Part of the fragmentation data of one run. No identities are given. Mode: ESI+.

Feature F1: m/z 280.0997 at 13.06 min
-----
[91.044, 19]
[94.057, 19]
[103.053, 21]
[107.048, 20]
[117.057, 17]
[118.067, 33]
[123.059, 27]
[125.027, 31]
[129.064, 17]
[130.067, 17]
[131.054, 32]
[132.057, 21]
[138.045, 19]
[146.056, 32]
[148.060, 63]
[262.089, 1000]
[263.090, 208]
[264.086, 64]
-----

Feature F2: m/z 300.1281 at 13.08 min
-----
[94.062, 46]
[103.050, 76]
[113.071, 85]
[118.060, 40]
[120.081, 52]
[128.048, 91]
[130.063, 614]
[131.062, 77]
[132.042, 321]
[139.087, 52]
[146.060, 126]
[155.079, 52]
[157.072, 85]
[158.059, 95]
[267.111, 145]
[282.122, 955]
[283.124, 184]
[300.131, 1000]
-----

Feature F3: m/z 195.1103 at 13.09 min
-----
[91.051, 51]
[95.057, 43]
[100.073, 41]
[106.065, 39]
[107.060, 151]
[108.066, 167]
[109.067, 72]
[115.050, 53]
[117.041, 31]
[120.060, 92]
[121.074, 442]
[122.080, 359]
[123.088, 388]
[135.083, 86]
[141.134, 43]
[149.105, 1000]
[150.107, 125]
[177.112, 43]
-----

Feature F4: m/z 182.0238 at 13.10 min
-----
[91.047, 134]
[93.044, 79]
[94.059, 83]
[95.998, 128]
[96.067, 91]
[103.050, 186]
[109.069, 130]
[110.989, 94]
[119.051, 85]
[120.042, 291]
[121.064, 1000]
[122.069, 134]
[123.073, 90]
[124.013, 217]
[136.021, 312]
[138.132, 164]
[147.098, 117]
[164.016, 608]
-----

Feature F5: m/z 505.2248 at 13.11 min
-----
[98.053, 43]
[277.084, 59]
[285.110, 126]
[291.110, 41]
[293.106, 140]
[294.089, 60]
[295.098, 542]
[296.098, 70]
[297.102, 87]
[298.101, 62]
[303.124, 110]
[313.104, 1000]
[314.105, 119]
[314.193, 44]
[331.117, 730]
[332.126, 56]
[336.110, 57]
[503.145, 44]
-----

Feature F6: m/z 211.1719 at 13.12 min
-----
[94.057, 34]
[96.075, 30]
[98.053, 408]
[108.078, 35]
[110.057, 116]
[114.089, 1000]
[115.091, 65]
[125.069, 76]
[127.085, 199]
[137.069, 61]
[138.125, 696]
[139.131, 50]
[153.065, 72]
[154.072, 136]
[155.153, 133]
[166.122, 32]
[167.152, 31]
[183.152, 228]
-----

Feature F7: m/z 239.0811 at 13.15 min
-----
[103.057, 378]
[105.070, 504]
[107.055, 248]
[108.052, 490]
[116.053, 269]
[119.051, 278]
[120.042, 710]
[121.069, 281]
[122.096, 248]
[128.047, 281]
[130.061, 347]
[132.065, 414]
[133.068, 1000]
[134.055, 254]
[135.055, 248]
[138.126, 323]
[145.049, 214]
[161.070, 713]
-----

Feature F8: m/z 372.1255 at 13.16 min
-----
[105.070, 1000]
[106.071, 56]
[108.043, 111]
[114.091, 51]
[116.050, 51]
[120.042, 53]
[122.094, 81]
[129.059, 46]
[133.071, 86]
[161.071, 735]
[162.072, 119]
[164.106, 52]
[296.099, 57]
[313.103, 132]
[331.117, 70]
[355.130, 46]
[370.157, 54]
[372.130, 356]
-----

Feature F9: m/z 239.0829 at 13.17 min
-----
[95.019, 441]
[103.054, 336]
[104.050, 340]
[105.063, 1000]
[106.063, 416]
[108.066, 374]
[109.063, 294]
[112.061, 323]
[115.044, 462]
[116.056, 260]
[117.052, 529]
[120.052, 492]
[121.031, 428]
[123.064, 252]
[133.068, 534]
[134.063, 866]
[149.097, 252]
[161.072, 555]
-----

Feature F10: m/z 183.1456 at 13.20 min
-----
[92.045, 141]
[94.060, 83]
[94.992, 205]
[96.069, 163]
[97.020, 101]
[98.052, 87]
[107.080, 149]
[109.012, 311]
[110.003, 287]
[110.058, 132]
[115.047, 136]
[120.047, 349]
[122.058, 183]
[126.036, 619]
[136.018, 352]
[138.129, 170]
[164.016, 1000]
[165.020, 118]
-----

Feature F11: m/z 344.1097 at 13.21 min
-----
[97.985, 127]
[115.051, 113]
[130.065, 1000]
[131.069, 211]
[135.061, 140]
[136.061, 170]
[144.044, 121]
[267.078, 195]
[285.106, 115]
[297.135, 330]
[311.161, 103]
[313.115, 112]
[315.129, 121]
[325.148, 158]
[328.105, 142]
[329.086, 173]
[331.113, 158]
[342.142, 157]
-----

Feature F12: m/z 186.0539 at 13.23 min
-----
[97.004, 37]
[98.005, 35]
[99.021, 95]
[100.020, 13]
[105.032, 13]
[112.018, 100]
[113.025, 106]
[115.045, 11]
[116.048, 16]
[126.035, 1000]
[127.040, 61]
[128.031, 70]
-----

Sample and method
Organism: Streptomyces
MS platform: GCT
Run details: setting: marine sponge-associated; material: bacterial culture isolated from marine sponge
Title: Streptomyces from around Sabang island
